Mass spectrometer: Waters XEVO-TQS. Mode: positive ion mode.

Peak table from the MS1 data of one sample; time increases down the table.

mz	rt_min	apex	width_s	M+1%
173.402	6.83	5.1e6	9	-
279.202	6.83	5.0e6	13	-
55.952	6.83	4.6e6	7	-
193.948	6.83	4.3e6	12	-
278.690	6.83	4.1e6	9	-
55.824	6.83	3.8e6	24	-
189.211	6.85	7.6e6	55	-
157.209	6.85	4.8e6	25	-
463.089	6.85	4.3e6	8	-
98.068	6.85	3.9e6	5	-
159.065	6.85	3.9e6	7	-
163.865	6.87	7.4e6	45	-
226.334	6.87	4.2e6	10	-
149.592	6.87	3.7e6	7	-
161.561	6.88	5.1e6	12	-
145.176	6.88	4.8e6	17	-
199.836	6.88	3.9e6	11	-
193.755	6.88	3.8e6	8	-
127.894	6.90	8.1e6	100	-
180.314	6.90	4.2e6	12	-
149.720	6.92	5.2e6	14	-
188.699	6.92	5.0e6	36	-
218.717	6.92	5.0e6	16	-
180.378	6.93	1.1e7	184	-
193.051	6.93	6.9e6	56	-
95.444	6.93	6.1e6	31	-
400.300	6.93	5.8e6	15	-
219.166	6.93	4.8e6	14	-
145.048	6.95	6.9e6	100	-
182.811	6.95	5.2e6	10	-
165.913	6.95	5.0e6	14	-
188.571	6.95	4.7e6	12	-
342.823	6.95	4.0e6	11	-
189.019	6.97	6.4e6	72	-
166.745	6.97	6.1e6	68	-
189.403	6.97	5.4e6	17	-
163.097	6.97	5.3e6	20	-
219.038	6.97	5.2e6	24	-
188.635	6.97	5.2e6	22	-
159.129	6.97	4.4e6	5	-
158.937	6.97	4.2e6	9	-
127.766	6.98	8.6e6	91	-
173.082	6.98	7.3e6	70	-
226.526	6.98	6.2e6	62	-
127.510	6.98	5.0e6	37	-
123.990	6.98	4.2e6	8	-
182.747	6.98	3.9e6	14	-
127.958	7.00	8.8e6	89	-
127.702	7.00	7.9e6	89	-
181.531	7.00	7.3e6	29	-
128.278	7.00	6.8e6	106	-
444.400	7.00	5.3e6	26	-
183.707	7.00	5.0e6	20	-
183.067	7.00	4.5e6	12	-
159.065	7.00	4.2e6	11	-
165.785	7.00	3.8e6	13	-
121.430	7.00	3.8e6	15	-
182.363	7.02	1.0e7	29	-
56.144	7.02	4.8e6	16	-
55.888	7.02	4.6e6	23	-
166.105	7.02	3.6e6	14	-
156.569	7.03	8.2e6	20	-
156.825	7.03	7.3e6	123	-
163.609	7.03	6.4e6	30	-
189.339	7.03	6.2e6	48	-
331.110	7.03	5.7e6	9	-
162.073	7.03	5.6e6	24	-
167.001	7.03	5.4e6	94	-
183.835	7.03	5.1e6	6	-
161.945	7.03	4.3e6	24	-
162.521	7.03	4.2e6	13	-
161.753	7.03	4.0e6	9	-
142.871	7.03	4.0e6	8	-
182.427	7.05	9.8e6	22	-
165.273	7.05	9.3e6	238	-
189.147	7.05	7.9e6	59	-
173.146	7.05	6.4e6	104	-
184.027	7.05	5.7e6	20	-
188.763	7.05	5.6e6	48	-
278.882	7.05	5.6e6	216	-
149.656	7.05	5.1e6	53	-
161.689	7.05	5.1e6	136	-
145.176	7.05	4.6e6	14	-
166.041	7.05	4.4e6	22	-
188.955	7.07	7.2e6	65	-
278.562	7.07	4.9e6	12	-
163.545	7.07	4.5e6	10	-
278.498	7.07	4.2e6	11	-
158.873	7.07	4.2e6	20	-
182.875	7.07	4.1e6	23	-
346.088	7.08	4.3e6	9	-
118.037	7.08	4.3e6	8	-
172.762	7.10	8.1e6	66	-
288.355	7.10	5.8e6	37	-
182.491	7.10	5.7e6	29	-
279.202	7.10	4.7e6	19	-
406.701	7.12	6.3e6	11	-
149.912	7.12	5.1e6	14	-
331.174	7.12	4.7e6	22	-
181.467	7.12	4.0e6	5	-
